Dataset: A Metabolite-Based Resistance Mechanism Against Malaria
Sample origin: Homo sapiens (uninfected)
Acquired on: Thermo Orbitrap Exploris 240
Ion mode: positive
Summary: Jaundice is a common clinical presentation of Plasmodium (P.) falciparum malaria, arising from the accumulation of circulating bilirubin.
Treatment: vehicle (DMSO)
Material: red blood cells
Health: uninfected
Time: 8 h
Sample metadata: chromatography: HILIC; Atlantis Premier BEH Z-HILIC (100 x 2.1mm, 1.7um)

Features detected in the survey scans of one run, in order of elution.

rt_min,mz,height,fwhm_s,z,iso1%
12.42,213.6389,5.6e4,8,-,-
12.42,268.1627,4.6e4,6,-,-
12.44,621.8548,7.3e4,12,2,61
12.53,167.0125,4.0e5,173,-,-
12.53,161.1282,8.1e4,7,-,-
12.55,194.1172,3.6e5,15,-,-
12.55,274.1030,1.1e5,7,-,-
12.55,191.0659,6.4e4,13,-,-
12.70,184.9852,4.1e5,40,-,-
12.70,130.1588,3.8e5,37,-,-
12.72,143.9966,5.6e4,67,-,-
12.73,188.1754,1.6e5,7,1,9
12.76,213.0900,7.8e4,7,-,-
12.78,243.1574,2.4e5,11,2,25
12.81,103.1228,8.8e4,177,-,-
12.86,194.1172,3.5e5,4,-,-
12.86,219.1336,5.2e4,6,-,-
12.93,118.0860,4.6e5,57,-,-
12.93,399.1439,3.4e5,7,1,17
12.93,314.0912,6.2e4,4,-,-
12.93,298.0963,5.7e4,6,-,-
12.93,262.9065,5.5e4,6,-,-
12.93,322.2583,4.5e4,205,-,-
12.95,275.9341,8.0e4,45,-,-
12.95,345.1051,6.0e4,7,-,-
12.96,414.8633,9.2e4,7,-,-
12.96,221.0765,5.7e4,7,-,-
12.96,433.7577,4.7e4,10,-,-
12.98,70.0650,1.4e5,7,-,-
12.98,495.1009,4.8e4,7,-,-
12.98,528.8378,4.7e4,7,-,-
12.98,344.0653,4.6e4,6,-,-
13.00,236.9566,8.4e4,46,-,-
13.01,857.2675,7.0e4,7,-,-
13.03,175.1126,2.0e5,7,-,-
13.03,237.9545,1.1e5,47,-,-
13.03,852.1382,8.2e4,4,2,79
13.03,714.7246,6.8e4,7,-,-
13.03,525.9661,5.8e4,11,-,-
13.03,524.9684,5.6e4,9,-,-
13.03,329.0150,5.5e4,8,-,-
13.03,647.2303,4.3e4,5,-,-
13.04,88.0755,2.6e5,192,-,-
13.04,779.6081,1.2e5,7,-,-
13.04,523.1651,8.0e4,9,-,-
13.04,857.1668,7.6e4,8,2,67
13.04,311.0512,7.4e4,10,-,-
13.04,175.1089,5.3e4,7,-,-
13.04,702.9488,4.4e4,9,-,-
13.04,841.3309,4.3e4,8,-,-
13.06,295.0773,2.9e5,10,1,11
13.06,158.0921,2.8e5,7,-,-
13.06,857.3674,1.6e5,6,-,-
13.06,355.2502,1.4e5,7,-,-
13.06,157.1081,1.3e5,7,-,-
13.06,213.0745,9.0e4,11,-,-
13.06,427.9894,8.9e4,10,-,-
13.06,779.6990,8.7e4,6,-,-
13.06,393.3385,6.7e4,48,1,36
13.06,545.1836,6.0e4,7,-,-
13.06,779.3348,5.6e4,14,-,-
13.06,292.1974,4.6e4,7,-,-
13.07,180.1353,3.5e5,7,-,-
13.07,116.0704,3.2e5,7,-,-
13.07,197.1005,3.2e5,10,1,6
13.07,70.0650,2.1e5,7,-,-
13.07,130.0973,2.0e5,7,-,-
13.07,447.2068,2.0e5,7,-,-
13.07,342.6237,1.4e5,13,2,33
13.07,857.4682,1.3e5,7,-,-
13.07,182.1358,1.1e5,7,-,-
13.07,857.5684,1.0e5,7,-,-
13.07,112.0867,1.0e5,8,-,-
13.07,779.5166,1.0e5,9,-,-
13.07,779.7903,8.2e4,7,-,-
13.07,469.1886,8.1e4,7,-,-
13.07,779.8805,7.9e4,8,-,-
13.07,129.1133,7.8e4,9,-,-
13.07,851.9709,6.3e4,9,3,126
13.07,426.9916,5.6e4,9,-,-
13.09,375.2231,1.8e5,6,1,14
13.09,127.0976,1.5e5,10,-,-
13.09,567.1653,1.2e5,7,-,-
13.09,779.4256,9.5e4,7,-,-
13.09,132.0765,8.9e4,45,-,-
13.09,857.7685,6.3e4,8,-,-
13.09,852.4730,5.4e4,9,-,-
13.09,506.9956,5.3e4,10,1,45
13.09,371.2119,5.0e4,8,-,-
13.09,168.0652,4.7e4,45,-,-
13.09,149.9305,4.6e4,24,-,-
13.09,453.2269,4.5e4,6,-,-
13.09,162.1122,4.4e4,47,-,-
13.10,188.1152,1.1e5,6,-,-
13.10,779.2435,5.8e4,7,-,-
13.10,604.9720,5.3e4,11,-,-
13.10,416.2132,4.9e4,22,-,-
13.10,666.1307,4.8e4,9,-,-
13.15,190.9569,1.7e5,26,-,-
13.15,243.0261,5.3e4,23,-,-
